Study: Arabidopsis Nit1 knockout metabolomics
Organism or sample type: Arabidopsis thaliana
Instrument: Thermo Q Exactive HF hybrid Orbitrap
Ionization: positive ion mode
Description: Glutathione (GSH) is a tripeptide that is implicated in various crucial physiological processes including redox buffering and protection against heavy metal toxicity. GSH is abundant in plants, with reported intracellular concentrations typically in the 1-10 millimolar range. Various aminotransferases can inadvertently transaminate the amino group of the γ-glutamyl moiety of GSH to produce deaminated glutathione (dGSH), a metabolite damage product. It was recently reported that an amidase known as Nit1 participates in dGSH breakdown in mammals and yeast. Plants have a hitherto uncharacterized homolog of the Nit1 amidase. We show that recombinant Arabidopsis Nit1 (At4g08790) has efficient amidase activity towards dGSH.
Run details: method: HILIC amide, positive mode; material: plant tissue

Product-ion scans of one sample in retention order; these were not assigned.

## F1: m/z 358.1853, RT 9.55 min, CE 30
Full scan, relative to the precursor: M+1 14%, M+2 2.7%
         mz  norm. int.
     86.097          34
    175.119          73
    184.073         999

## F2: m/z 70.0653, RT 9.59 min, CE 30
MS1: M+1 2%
         mz  norm. int.
     68.050          18
     70.065         999

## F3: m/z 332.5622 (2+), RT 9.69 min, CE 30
         mz  norm. int.
     97.029         121
    106.029          30
    123.055         999
    124.059          38
    136.062         680
    232.083          55
    348.071          65
    428.037         162

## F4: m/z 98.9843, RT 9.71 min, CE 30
         mz  norm. int.
     98.984         999
     99.044          10
     99.055           8

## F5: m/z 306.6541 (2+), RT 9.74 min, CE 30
         mz  norm. int.
     70.065          30
     84.081          28
    127.087          64
    220.647         999
    221.149         140
    286.213          47
    306.654          67
    397.245         502
    398.248          58

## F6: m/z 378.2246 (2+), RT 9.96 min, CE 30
         mz  norm. int.
     70.065         206
     84.044          31
     84.081           8
     94.552           6
    102.055          30
    112.087          15
    115.086           6
    116.071           9
    203.103          41
    212.655          16
    245.660           7
    259.658          20
    263.180          18
    270.187          74
    277.177          17
    282.705           7
    284.176           8
    286.182           8
    304.699          16
    305.188           7
    313.703         233
    314.203          34
    325.702          17
    334.708          89
    335.208          19
    339.694           9
    347.225          18
    369.219          74
    369.719          32
    378.224         999
    396.261           7
    407.277           7
    490.314          21
    518.308          34
    536.322           6
    609.375           6

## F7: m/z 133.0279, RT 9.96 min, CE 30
         mz  norm. int.
     70.065         644
     74.024         999
     87.055         655
     88.040         249

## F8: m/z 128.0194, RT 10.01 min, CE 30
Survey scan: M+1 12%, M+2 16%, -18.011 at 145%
         mz  norm. int.
     82.065         999
    100.076         657
    110.060         569
    125.066         566

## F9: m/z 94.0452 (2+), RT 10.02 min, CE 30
         mz  norm. int.
     62.024          79
     71.029         999
     71.530         116
     80.034         237
     82.537          21
    100.024          28

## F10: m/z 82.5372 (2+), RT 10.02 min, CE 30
         mz  norm. int.
     62.024          52
     71.029         999
     71.530         101
     80.034         254
    100.024          76
    118.035          40

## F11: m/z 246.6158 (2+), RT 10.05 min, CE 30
         mz  norm. int.
     54.975          22
     56.252          26
     70.066          43
     72.081         138
     76.022         162
     76.039         182
     79.076         266
     84.045         730
     98.097         678
    102.055          38
    112.087          37
    114.103         247
    126.128          32
    130.050         730
    140.118          36
    142.032          51
    157.145         999
    158.147          30
    159.113          35
    162.022         114
    170.027          51
    174.077          35
    179.049         172
    185.141          36
    217.556          36
    217.575          38
    218.095          28
    219.127          40
    230.187          37
    233.060          57
    241.832          29
    243.126          45
    245.060         101
    246.617          32
    363.179         235

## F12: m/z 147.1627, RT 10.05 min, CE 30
         mz  norm. int.
     58.065          48
     72.081         999
     73.084         964
     76.095          33
     84.045          32
     84.081          33
    113.116         497
    130.142         175

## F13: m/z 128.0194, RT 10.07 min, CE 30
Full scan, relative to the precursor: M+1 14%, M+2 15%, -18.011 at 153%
         mz  norm. int.
    101.781         999
    102.778         899
    104.058         796
    108.769         735

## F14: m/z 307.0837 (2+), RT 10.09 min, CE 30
         mz  norm. int.
     74.006          26
     76.022          39
     76.039         259
     84.044         997
    102.055          37
    109.052          24
    130.050         999
    131.045          77
    140.016          60
    142.050          40
    145.061          23
    162.022          62
    177.033         255
    179.049         152
    199.071          53
    209.005          58
    211.021          70
    215.540          21
    224.054          26
    231.044         352
    233.059          38
    235.021         169
    243.044         109
    245.059          25
    257.077          96
    265.032          23
    267.055          35
    269.566          30
    275.567          85
    288.066          22
    290.054          29
    298.571          62
    307.084          63
    355.074         218
    409.085          47
    484.116          28

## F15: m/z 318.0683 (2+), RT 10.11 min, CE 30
         mz  norm. int.
     76.039         373
     84.045         999
     95.060         105
    110.071          95
    130.050         903
    156.077         258
    181.061         232
    190.098         745
    202.098          92
    211.072         138
    215.708          90
    220.108         165
    231.040         114
    238.119         604
    253.547         343
    254.048         110
    255.036          87
    256.130         145
    257.078         315
    264.041         105
    280.552         156
    282.109         222
    286.552         656
    287.054         154
    289.557         121
    296.073         131
    300.119         258
    309.556         150
    314.084          85
    318.068         602
    328.045         142
    346.056         264
    348.071         224
    362.034         144
    380.043         296
    506.085         300

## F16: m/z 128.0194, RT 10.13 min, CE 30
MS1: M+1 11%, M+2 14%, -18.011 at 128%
         mz  norm. int.
     82.065         999
     86.060         115
    100.076         471
    110.060         155

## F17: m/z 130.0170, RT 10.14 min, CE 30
         mz  norm. int.
     56.050          24
     84.045         999
     84.081          35
     85.084          28
    113.116         135

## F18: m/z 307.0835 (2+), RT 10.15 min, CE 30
         mz  norm. int.
     76.022          34
     76.039         241
     84.045         999
    102.055          44
    130.050         981
    131.045          80
    140.017          52
    142.050          45
    162.023          60
    177.033         274
    179.049         152
    199.072          43
    209.006          65
    211.021          54
    231.044         330
    233.059          52
    235.021         142
    242.562          34
    243.044         128
    257.077          88
    267.054          41
    275.568          86
    298.570          53
    307.082          61
    355.074         277
    409.084          54
    484.120          20

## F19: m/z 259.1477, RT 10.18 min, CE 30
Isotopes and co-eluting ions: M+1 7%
         mz  norm. int.
     51.631         571
     61.778         635
     64.711         563
     98.984         999

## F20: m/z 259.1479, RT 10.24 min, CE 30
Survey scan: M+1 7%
         mz  norm. int.
     52.594         713
     58.519         772
     59.574         749
     66.127         755
     70.644         732
     81.606         760
     92.815         864
    123.698         751
    146.059         773
    152.077         955
    156.102         999
    241.719         963

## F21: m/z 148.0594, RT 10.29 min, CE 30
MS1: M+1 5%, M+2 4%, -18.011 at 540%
         mz  norm. int.
     52.957         457
     63.007         573
     72.081         569
     73.084         732
     84.044         999
    148.060         430

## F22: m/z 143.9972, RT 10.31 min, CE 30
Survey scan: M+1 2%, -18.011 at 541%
         mz  norm. int.
     75.872         531
     98.060         999

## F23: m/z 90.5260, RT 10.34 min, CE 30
         mz  norm. int.
     57.205          90
     57.819         115
     62.759         105
     72.081         999
     75.601          96

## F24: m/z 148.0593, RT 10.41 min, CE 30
         mz  norm. int.
     54.683         484
     61.242         413
     63.006         508
     71.172         408
     73.084         999
    135.394         391
    141.755         477

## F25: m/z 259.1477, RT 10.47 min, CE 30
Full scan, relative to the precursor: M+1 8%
         mz  norm. int.
     53.246         811
     72.394         917
     78.705         999
     84.959         841
    110.320         950
    146.060         956
    216.824         761

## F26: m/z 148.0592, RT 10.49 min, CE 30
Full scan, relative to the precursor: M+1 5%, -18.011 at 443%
         mz  norm. int.
     55.055         700
     72.081         543
     73.084         999
     96.998         444
    103.038         573
    114.120         519
    148.060         653

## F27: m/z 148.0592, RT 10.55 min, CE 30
         mz  norm. int.
     63.007         614
     73.084         999
     84.045         820
     98.061         707
    148.060         692

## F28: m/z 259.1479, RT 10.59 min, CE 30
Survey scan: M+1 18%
         mz  norm. int.
     50.224         524
     51.352         502
     51.731         512
     70.528         554
     75.507         661
     97.369         579
    105.812         616
    133.552         578
    146.060         988
    154.319         578
    164.146         561
    220.135         999

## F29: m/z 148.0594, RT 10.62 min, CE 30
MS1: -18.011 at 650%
         mz  norm. int.
     63.007         406
     67.064         252
     73.084         447
     84.044         999
     86.958         268
    148.060         322

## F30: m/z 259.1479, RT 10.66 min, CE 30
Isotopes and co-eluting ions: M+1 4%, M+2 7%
         mz  norm. int.
     50.042         732
    146.060         999
    168.930         654
    175.882         639

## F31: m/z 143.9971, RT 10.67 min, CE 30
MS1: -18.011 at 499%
         mz  norm. int.
     88.076         745
     98.060         999

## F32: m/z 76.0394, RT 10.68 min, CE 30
         mz  norm. int.
     58.065         999
     76.039         239

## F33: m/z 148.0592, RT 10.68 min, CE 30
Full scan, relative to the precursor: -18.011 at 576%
         mz  norm. int.
     73.084         959
     84.045         825
    119.072         813
    148.060         999

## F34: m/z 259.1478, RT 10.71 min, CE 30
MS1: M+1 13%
         mz  norm. int.
     52.252         388
     53.144         375
     54.391         377
     56.150         368
     66.588         422
     75.353         401
     83.747         405
    120.990         409
    146.060         914
    219.377         999

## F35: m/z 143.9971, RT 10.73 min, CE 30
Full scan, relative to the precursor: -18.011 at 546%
         mz  norm. int.
     74.901         620
     84.045         999
     98.060         836

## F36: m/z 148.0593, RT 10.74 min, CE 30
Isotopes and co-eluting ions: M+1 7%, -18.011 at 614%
         mz  norm. int.
     62.071         679
     63.007         999
     73.091         663
     84.044         989
    148.058         756

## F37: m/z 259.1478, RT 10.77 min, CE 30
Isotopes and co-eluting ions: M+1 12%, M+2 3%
         mz  norm. int.
     51.314         364
     67.331         385
     71.139         413
     80.590         410
     96.660         397
     97.920         450
    123.775         380
    125.359         400
    176.964         392
    220.040         999

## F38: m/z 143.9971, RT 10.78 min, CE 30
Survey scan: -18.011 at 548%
         mz  norm. int.
     98.060         999
    129.309         464
    138.569         529

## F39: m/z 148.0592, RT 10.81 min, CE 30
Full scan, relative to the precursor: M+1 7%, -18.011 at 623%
         mz  norm. int.
     63.007         506
     79.910         515
     82.065         627
     84.045         999
    101.963         535
    105.868         607
    140.958         576
    148.060         695

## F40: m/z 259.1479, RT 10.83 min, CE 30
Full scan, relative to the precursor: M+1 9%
         mz  norm. int.
     70.329         598
     86.019         566
    105.799         529
    146.060         999
    249.795         559
